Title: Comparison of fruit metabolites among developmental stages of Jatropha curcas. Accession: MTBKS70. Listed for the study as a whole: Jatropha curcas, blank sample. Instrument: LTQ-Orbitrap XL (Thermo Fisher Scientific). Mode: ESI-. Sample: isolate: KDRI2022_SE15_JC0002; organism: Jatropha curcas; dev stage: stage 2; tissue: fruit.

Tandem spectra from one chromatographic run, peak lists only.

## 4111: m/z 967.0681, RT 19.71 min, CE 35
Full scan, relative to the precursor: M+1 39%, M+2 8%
"m/z","интенсивность"
"904.963","11"
"930.770","4"
"948.160","11"
"948.771","100"

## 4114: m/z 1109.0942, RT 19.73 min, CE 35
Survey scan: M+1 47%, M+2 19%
"m/z","интенсивность"
"670.940","4"
"932.811","15"
"934.906","31"
"945.053","3"
"946.905","3"
"972.781","64"
"990.810","9"
"1048.778","100"

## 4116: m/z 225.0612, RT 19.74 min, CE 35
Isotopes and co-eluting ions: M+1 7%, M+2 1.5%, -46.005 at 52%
"m/z","интенсивность"
"178.487","11"
"179.105","100"
"207.113","3"

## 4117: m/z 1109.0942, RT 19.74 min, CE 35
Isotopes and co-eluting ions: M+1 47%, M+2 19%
"m/z","интенсивность"
"671.985","3"
"932.999","3"
"933.975","15"
"935.097","6"
"935.929","26"
"945.948","3"
"947.912","2"
"972.988","13"
"973.861","52"
"991.965","7"
"1049.016","17"
"1049.786","100"

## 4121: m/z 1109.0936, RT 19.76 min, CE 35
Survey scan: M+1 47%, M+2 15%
"m/z","интенсивность"
"670.952","4"
"932.902","15"
"934.926","36"
"944.807","3"
"946.882","3"
"972.782","70"
"990.839","11"
"1048.737","100"

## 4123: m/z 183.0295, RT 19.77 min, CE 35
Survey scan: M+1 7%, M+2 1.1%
"m/z","интенсивность"
"123.986","76"
"168.057","100"

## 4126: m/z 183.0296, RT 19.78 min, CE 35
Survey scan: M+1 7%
"m/z","интенсивность"
"123.971","95"
"167.989","100"

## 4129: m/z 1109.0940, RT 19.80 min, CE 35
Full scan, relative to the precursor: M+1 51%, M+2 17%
"m/z","интенсивность"
"671.005","4"
"932.971","17"
"934.985","31"
"944.827","4"
"946.971","3"
"972.760","69"
"990.790","12"
"1048.677","100"

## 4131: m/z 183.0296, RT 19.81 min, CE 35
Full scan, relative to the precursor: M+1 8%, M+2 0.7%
"m/z","интенсивность"
"124.028","84"
"167.970","100"

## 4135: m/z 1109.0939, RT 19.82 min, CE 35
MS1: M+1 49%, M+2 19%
"m/z","интенсивность"
"632.964","2"
"670.898","5"
"932.844","15"
"934.863","32"
"945.017","4"
"947.016","4"
"972.782","71"
"990.929","10"
"1048.737","100"

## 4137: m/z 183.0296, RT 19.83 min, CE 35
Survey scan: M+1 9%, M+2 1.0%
"m/z","интенсивность"
"123.989","89"
"167.986","100"

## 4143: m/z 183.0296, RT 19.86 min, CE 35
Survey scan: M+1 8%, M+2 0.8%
"m/z","интенсивность"
"123.979","85"
"167.976","100"

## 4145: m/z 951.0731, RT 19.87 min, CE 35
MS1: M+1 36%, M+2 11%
"m/z","интенсивность"
"301.025","3"
"612.905","2"
"932.816","100"

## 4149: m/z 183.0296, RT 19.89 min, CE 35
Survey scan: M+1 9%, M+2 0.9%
"m/z","интенсивность"
"123.994","83"
"167.970","100"

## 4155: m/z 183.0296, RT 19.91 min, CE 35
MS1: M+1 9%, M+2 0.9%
"m/z","интенсивность"
"123.999","79"
"168.026","100"

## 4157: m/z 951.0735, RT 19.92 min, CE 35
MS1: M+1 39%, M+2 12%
"m/z","интенсивность"
"301.024","3"
"613.014","2"
"932.836","100"

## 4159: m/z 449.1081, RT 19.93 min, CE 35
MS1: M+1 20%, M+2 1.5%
"m/z","интенсивность"
"167.038","8"
"287.179","4"
"328.991","100"
"359.133","15"
"431.073","7"

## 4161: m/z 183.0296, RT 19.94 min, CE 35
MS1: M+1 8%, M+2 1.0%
"m/z","интенсивность"
"124.014","82"
"168.044","100"

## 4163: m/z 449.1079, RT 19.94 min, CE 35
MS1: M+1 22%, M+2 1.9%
"m/z","интенсивность"
"167.039","7"
"287.163","4"
"329.029","100"
"359.113","14"
"431.131","6"

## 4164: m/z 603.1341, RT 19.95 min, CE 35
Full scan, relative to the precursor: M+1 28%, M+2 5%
"m/z","интенсивность"
"219.079","3"
"269.102","15"
"287.232","3"
"297.072","4"
"305.088","100"
"315.121","77"
"451.029","73"
"465.115","33"
"477.146","7"
"585.045","4"

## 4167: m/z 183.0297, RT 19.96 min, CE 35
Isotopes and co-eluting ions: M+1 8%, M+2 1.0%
"m/z","интенсивность"
"123.970","87"
"168.069","100"

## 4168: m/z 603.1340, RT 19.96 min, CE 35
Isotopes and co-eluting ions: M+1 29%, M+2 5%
"m/z","интенсивность"
"219.143","3"
"221.184","2"
"269.102","13"
"297.165","4"
"305.133","100"
"315.139","68"
"451.004","70"
"465.169","31"
"477.040","7"
"585.040","2"

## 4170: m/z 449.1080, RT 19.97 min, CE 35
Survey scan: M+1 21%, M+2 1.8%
"m/z","интенсивность"
"167.077","8"
"287.208","3"
"329.040","100"
"359.046","14"
"431.097","7"

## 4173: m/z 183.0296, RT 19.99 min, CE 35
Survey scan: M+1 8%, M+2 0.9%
"m/z","интенсивность"
"123.991","85"
"167.979","100"

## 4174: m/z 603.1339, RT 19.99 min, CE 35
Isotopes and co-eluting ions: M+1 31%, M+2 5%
"m/z","интенсивность"
"219.182","3"
"269.044","13"
"287.094","2"
"297.140","4"
"305.114","100"
"315.062","68"
"451.083","67"
"465.145","34"
"477.089","6"
"585.002","2"

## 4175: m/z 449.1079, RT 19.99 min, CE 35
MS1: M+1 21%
"m/z","интенсивность"
"167.096","8"
"287.247","4"
"329.042","100"
"359.091","15"
"431.111","7"

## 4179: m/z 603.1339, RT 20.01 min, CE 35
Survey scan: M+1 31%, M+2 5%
"m/z","интенсивность"
"219.143","3"
"221.171","2"
"269.172","13"
"287.148","2"
"297.170","4"
"305.098","100"
"315.102","71"
"451.059","69"
"465.199","30"
"477.094","6"
"585.048","2"

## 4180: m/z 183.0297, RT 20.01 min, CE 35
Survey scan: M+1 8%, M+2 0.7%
"m/z","интенсивность"
"123.985","82"
"168.026","100"

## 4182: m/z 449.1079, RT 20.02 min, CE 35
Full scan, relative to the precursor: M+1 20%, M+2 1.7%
"m/z","интенсивность"
"167.026","8"
"287.168","4"
"329.010","100"
"359.104","15"
"431.017","7"

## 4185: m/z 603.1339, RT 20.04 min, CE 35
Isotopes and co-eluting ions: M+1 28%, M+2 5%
"m/z","интенсивность"
"179.127","2"
"219.144","3"
"269.170","14"
"287.111","2"
"297.176","4"
"305.101","100"
"315.095","71"
"451.033","75"
"465.059","33"
"477.109","7"
"559.060","2"
"585.039","4"

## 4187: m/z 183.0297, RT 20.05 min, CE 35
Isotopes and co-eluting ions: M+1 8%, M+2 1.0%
"m/z","интенсивность"
"123.968","85"
"168.007","100"

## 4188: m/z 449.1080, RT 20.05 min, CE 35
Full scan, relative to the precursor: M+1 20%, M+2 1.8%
"m/z","интенсивность"
"167.136","8"
"287.206","4"
"329.005","100"
"359.092","15"
"431.165","6"

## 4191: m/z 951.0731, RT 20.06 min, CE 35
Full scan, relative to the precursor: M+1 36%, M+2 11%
"m/z","интенсивность"
"301.040","4"
"612.849","3"
"932.795","100"

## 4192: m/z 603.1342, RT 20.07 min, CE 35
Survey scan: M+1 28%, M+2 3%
"m/z","интенсивность"
"179.079","2"
"219.187","2"
"269.123","15"
"287.171","3"
"297.110","4"
"305.111","100"
"315.105","73"
"451.056","72"
"465.136","34"
"477.075","7"
"585.088","7"

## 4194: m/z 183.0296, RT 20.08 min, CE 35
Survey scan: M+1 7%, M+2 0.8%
"m/z","интенсивность"
"124.024","87"
"167.974","100"

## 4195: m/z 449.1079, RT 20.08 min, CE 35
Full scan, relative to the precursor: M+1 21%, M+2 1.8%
"m/z","интенсивность"
"167.087","7"
"287.113","4"
"328.982","100"
"359.085","14"
"431.047","6"

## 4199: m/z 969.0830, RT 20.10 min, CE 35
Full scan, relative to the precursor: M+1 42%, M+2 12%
"m/z","интенсивность"
"301.025","6"
"632.904","5"
"755.379","5"
"799.187","2"
"816.849","9"
"876.811","8"
"880.917","2"
"888.841","3"
"895.278","3"
"906.164","4"
"906.894","14"
"915.240","2"
"924.646","8"
"925.341","3"
"932.868","7"
"950.738","100"

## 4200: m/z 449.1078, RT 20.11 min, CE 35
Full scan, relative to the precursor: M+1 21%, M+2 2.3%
"m/z","интенсивность"
"167.045","8"
"235.120","2"
"287.160","4"
"329.044","100"
"359.009","14"
"431.032","6"

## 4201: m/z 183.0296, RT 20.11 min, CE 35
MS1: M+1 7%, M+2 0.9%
"m/z","интенсивность"
"124.021","82"
"167.982","100"

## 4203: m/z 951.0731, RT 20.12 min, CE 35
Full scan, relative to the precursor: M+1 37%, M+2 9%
"m/z","интенсивность"
"301.093","4"
"612.974","3"
"932.814","100"

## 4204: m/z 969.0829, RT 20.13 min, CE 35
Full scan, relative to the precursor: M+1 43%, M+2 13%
"m/z","интенсивность"
"300.854","5"
"634.474","4"
"635.117","5"
"636.014","2"
"711.173","2"
"888.703","4"
"894.903","4"
"906.941","14"
"924.861","11"
"950.260","18"
"950.905","100"

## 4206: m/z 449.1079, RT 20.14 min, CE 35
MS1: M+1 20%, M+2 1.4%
"m/z","интенсивность"
"167.116","6"
"287.206","4"
"329.016","100"
"359.040","14"
"431.044","7"

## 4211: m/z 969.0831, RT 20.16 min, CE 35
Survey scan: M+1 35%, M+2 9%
"m/z","интенсивность"
"273.127","2"
"301.142","5"
"633.176","3"
"754.987","3"
"773.010","4"
"842.926","2"
"894.907","6"
"905.028","4"
"905.840","2"
"906.731","11"
"914.885","2"
"924.801","11"
"932.663","3"
"933.287","3"
"949.559","3"
"950.852","100"

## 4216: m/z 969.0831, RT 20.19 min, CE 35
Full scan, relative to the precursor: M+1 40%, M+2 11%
"m/z","интенсивность"
"300.884","3"
"598.249","5"
"633.090","3"
"710.980","4"
"711.896","2"
"724.713","2"
"837.036","2"
"877.201","2"
"889.167","5"
"906.614","9"
"908.356","3"
"910.082","5"
"925.042","8"
"950.258","21"
"950.882","100"

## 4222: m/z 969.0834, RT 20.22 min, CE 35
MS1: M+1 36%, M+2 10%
"m/z","интенсивность"
"301.232","3"
"693.077","4"
"711.110","3"
"817.174","4"
"862.984","3"
"880.776","3"
"895.123","2"
"906.760","18"
"907.385","3"
"914.593","4"
"924.350","2"
"930.993","2"
"932.782","3"
"950.280","5"
"950.889","100"

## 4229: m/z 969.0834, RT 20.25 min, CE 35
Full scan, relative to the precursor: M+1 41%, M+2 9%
"m/z","интенсивность"
"300.963","3"
"668.269","2"
"816.869","5"
"834.859","3"
"906.879","10"
"924.816","4"
"931.496","3"
"933.060","3"
"950.790","100"

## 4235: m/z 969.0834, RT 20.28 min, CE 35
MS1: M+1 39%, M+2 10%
"m/z","интенсивность"
"617.191","3"
"637.201","3"
"817.040","3"
"866.890","5"
"888.953","8"
"901.006","3"
"907.068","7"
"910.022","3"
"924.207","6"
"932.811","8"
"947.107","2"
"948.273","3"
"950.763","100"

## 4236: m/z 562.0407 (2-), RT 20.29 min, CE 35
"m/z","интенсивность"
"353.197","7"
"443.141","6"
"445.275","6"
"459.118","92"
"466.364","6"
"467.029","9"
"472.087","9"
"474.943","8"
"481.005","100"
"489.069","8"
"494.025","17"
"502.874","68"
"512.091","5"
"531.143","9"
"540.064","24"
"545.204","5"
"547.946","10"
"552.919","24"

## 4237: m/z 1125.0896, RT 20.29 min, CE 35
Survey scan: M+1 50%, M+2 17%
"m/z","интенсивность"
"737.092","7"
"778.809","5"
"796.896","5"
"904.566","16"
"906.370","5"
"907.041","46"
"919.029","11"
"930.293","7"
"932.856","33"
"944.791","34"
"963.048","8"
"970.590","10"
"988.784","8"
"1006.958","12"
"1020.754","16"
"1053.009","6"
"1080.779","100"
"1106.779","68"

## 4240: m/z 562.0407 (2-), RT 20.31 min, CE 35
"m/z","интенсивность"
"443.181","7"
"453.174","5"
"458.988","100"
"459.598","12"
"467.154","12"
"472.116","4"
"474.839","4"
"480.913","70"
"481.551","10"
"489.135","14"
"494.033","14"
"503.038","73"
"540.012","25"
"544.081","14"
"545.137","4"
"552.947","38"
"748.921","7"
"796.904","4"

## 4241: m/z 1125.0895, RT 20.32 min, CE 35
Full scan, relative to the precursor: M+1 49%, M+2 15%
"m/z","интенсивность"
"736.942","4"
"755.094","4"
"904.988","12"
"906.903","34"
"914.567","5"
"932.789","40"
"935.009","4"
"944.775","20"
"948.395","5"
"950.951","3"
"962.947","7"
"972.602","6"
"988.643","15"
"1006.897","5"
"1020.755","9"
"1052.772","7"
"1080.789","100"
"1106.705","28"

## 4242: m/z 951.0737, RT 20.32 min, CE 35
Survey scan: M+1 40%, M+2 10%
"m/z","интенсивность"
"301.104","4"
"613.023","3"
"932.789","100"

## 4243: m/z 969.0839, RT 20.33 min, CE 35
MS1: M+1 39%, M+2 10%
"m/z","интенсивность"
"476.244","2"
"485.298","5"
"574.794","2"
"625.187","3"
"627.989","3"
"636.313","4"
"794.800","3"
"906.756","18"
"910.616","4"
"924.755","6"
"932.893","6"
"937.978","3"
"950.227","11"
"950.845","100"
"951.545","3"

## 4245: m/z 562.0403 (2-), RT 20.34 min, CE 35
"m/z","интенсивность"
"459.182","100"
"467.033","12"
"473.212","7"
"480.908","81"
"481.674","14"
"490.047","12"
"493.844","15"
"502.841","66"
"504.177","6"
"517.618","7"
"530.940","7"
"540.152","14"
"540.773","8"
"547.811","18"
"553.066","35"
"748.875","14"
"796.850","6"
"904.864","7"

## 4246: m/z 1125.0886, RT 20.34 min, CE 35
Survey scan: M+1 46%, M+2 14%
"m/z","интенсивность"
"586.926","7"
"626.882","5"
"904.983","18"
"906.763","34"
"932.993","17"
"944.988","20"
"953.963","6"
"962.870","14"
"970.855","8"
"973.207","6"
"989.055","15"
"1006.717","16"
"1047.015","7"
"1052.904","5"
"1062.792","7"
"1080.776","100"
"1106.596","46"
"1107.206","7"

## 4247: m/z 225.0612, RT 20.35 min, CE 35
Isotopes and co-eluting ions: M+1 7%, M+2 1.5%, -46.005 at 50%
"m/z","интенсивность"
"178.967","100"
"207.165","2"

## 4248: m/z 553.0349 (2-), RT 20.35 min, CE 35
"m/z","интенсивность"
"457.083","11"
"458.079","20"
"463.086","65"
"466.014","39"
"471.091","12"
"472.070","54"
"479.977","33"
"485.025","81"
"493.911","100"
"507.006","9"
"516.094","36"
"523.140","9"
"529.946","11"
"534.974","11"
"538.992","20"
"543.988","59"
"820.740","11"
"938.740","9"

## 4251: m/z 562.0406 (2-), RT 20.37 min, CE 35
"m/z","интенсивность"
"374.040","9"
"443.244","8"
"445.271","25"
"449.166","7"
"459.035","94"
"459.680","14"
"467.944","16"
"480.951","100"
"486.571","6"
"489.135","14"
"489.950","7"
"494.109","33"
"502.953","98"
"513.371","6"
"531.956","7"
"540.355","27"
"552.834","29"
"750.085","8"

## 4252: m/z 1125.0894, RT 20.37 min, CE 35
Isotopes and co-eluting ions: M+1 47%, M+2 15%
"m/z","интенсивность"
"797.062","6"
"824.777","5"
"904.747","16"
"906.762","40"
"916.880","9"
"918.975","7"
"932.923","19"
"944.866","21"
"954.894","5"
"962.982","12"
"970.787","10"
"972.741","43"
"988.960","8"
"1062.842","5"
"1065.069","4"
"1080.593","100"
"1096.834","5"
"1106.624","56"

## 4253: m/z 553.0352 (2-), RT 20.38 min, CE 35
"m/z","интенсивность"
"457.016","9"
"458.080","19"
"463.039","58"
"465.921","44"
"471.053","12"
"472.032","51"
"479.998","31"
"484.990","80"
"493.948","100"
"507.088","8"
"516.043","34"
"522.973","10"
"529.980","14"
"534.954","10"
"538.947","18"
"543.992","67"
"930.727","10"
"938.836","7"

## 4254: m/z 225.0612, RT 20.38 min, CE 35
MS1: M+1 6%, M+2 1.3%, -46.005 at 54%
"m/z","интенсивность"
"178.948","100"
"207.118","2"

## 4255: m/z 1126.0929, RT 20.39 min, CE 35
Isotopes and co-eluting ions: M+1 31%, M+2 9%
"m/z","интенсивность"
"737.699","10"
"823.325","10"
"905.826","24"
"906.761","38"
"907.928","43"
"920.024","16"
"933.885","18"
"935.691","14"
"945.828","22"
"949.847","20"
"952.234","15"
"973.818","29"
"989.849","20"
"1054.092","12"
"1081.289","83"
"1081.995","100"
"1105.417","11"
"1107.748","85"

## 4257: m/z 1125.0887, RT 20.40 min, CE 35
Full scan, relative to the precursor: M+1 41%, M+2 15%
"m/z","интенсивность"
"797.493","6"
"877.035","7"
"904.808","33"
"906.888","35"
"916.776","7"
"932.947","18"
"944.856","8"
"963.042","7"
"970.892","7"
"972.791","41"
"988.794","14"
"1006.749","7"
"1020.338","7"
"1020.960","11"
"1080.760","100"
"1089.262","6"
"1105.572","8"
"1106.795","33"

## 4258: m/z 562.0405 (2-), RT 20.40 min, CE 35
"m/z","интенсивность"
"169.267","5"
"444.992","8"
"458.949","100"
"459.606","8"
"475.181","6"
"480.953","76"
"481.656","5"
"486.163","8"
"489.956","12"
"494.287","10"
"503.013","72"
"503.701","4"
"530.873","7"
"538.814","6"
"540.038","37"
"548.051","9"
"552.879","31"
"948.864","6"

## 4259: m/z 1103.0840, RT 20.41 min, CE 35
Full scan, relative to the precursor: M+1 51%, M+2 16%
"m/z","интенсивность"
"932.826","13"
"950.752","100"
"1084.606","2"

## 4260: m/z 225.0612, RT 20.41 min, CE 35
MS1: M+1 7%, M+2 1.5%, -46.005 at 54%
"m/z","интенсивность"
"179.048","100"
"207.107","3"

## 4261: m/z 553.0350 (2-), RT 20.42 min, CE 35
"m/z","интенсивность"
"457.113","10"
"458.090","17"
"463.090","59"
"466.051","50"
"471.009","13"
"472.066","57"
"480.020","30"
"484.929","74"
"493.946","100"
"516.048","34"
"522.981","9"
"529.987","10"
"531.011","8"
"534.952","11"
"538.974","18"
"543.952","66"
"930.801","9"
"938.850","9"

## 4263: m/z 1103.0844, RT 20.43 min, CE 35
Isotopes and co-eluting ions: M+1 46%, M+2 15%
"m/z","интенсивность"
"932.959","13"
"950.807","100"
"1084.634","2"

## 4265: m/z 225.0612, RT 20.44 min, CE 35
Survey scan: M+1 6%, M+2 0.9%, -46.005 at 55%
"m/z","интенсивность"
"178.953","100"
"207.057","3"

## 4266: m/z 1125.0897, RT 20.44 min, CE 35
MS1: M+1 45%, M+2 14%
"m/z","интенсивность"
"736.964","8"
"796.751","9"
"886.910","7"
"905.036","9"
"906.824","52"
"914.965","7"
"918.755","9"
"932.905","11"
"944.857","18"
"949.090","13"
"972.833","43"
"988.929","18"
"1020.450","8"
"1046.722","14"
"1052.921","13"
"1079.861","12"
"1080.822","100"
"1106.709","27"

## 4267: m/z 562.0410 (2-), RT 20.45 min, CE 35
"m/z","интенсивность"
"383.147","7"
"459.015","98"
"459.685","11"
"463.904","14"
"466.083","6"
"468.188","8"
"472.137","9"
"473.132","8"
"481.039","100"
"486.028","6"
"493.921","21"
"502.940","54"
"518.034","15"
"530.943","6"
"540.023","40"
"543.919","7"
"547.610","7"
"553.002","69"

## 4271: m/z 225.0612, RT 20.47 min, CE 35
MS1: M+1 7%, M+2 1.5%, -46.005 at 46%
"m/z","интенсивность"
"179.045","100"
"207.059","2"

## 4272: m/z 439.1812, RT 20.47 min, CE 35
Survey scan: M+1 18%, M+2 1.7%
"m/z","интенсивность"
"149.064","2"
"310.782","3"
"392.982","100"

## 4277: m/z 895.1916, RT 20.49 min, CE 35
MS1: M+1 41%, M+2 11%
"m/z","интенсивность"
"327.127","13"
"357.198","16"
"447.153","100"
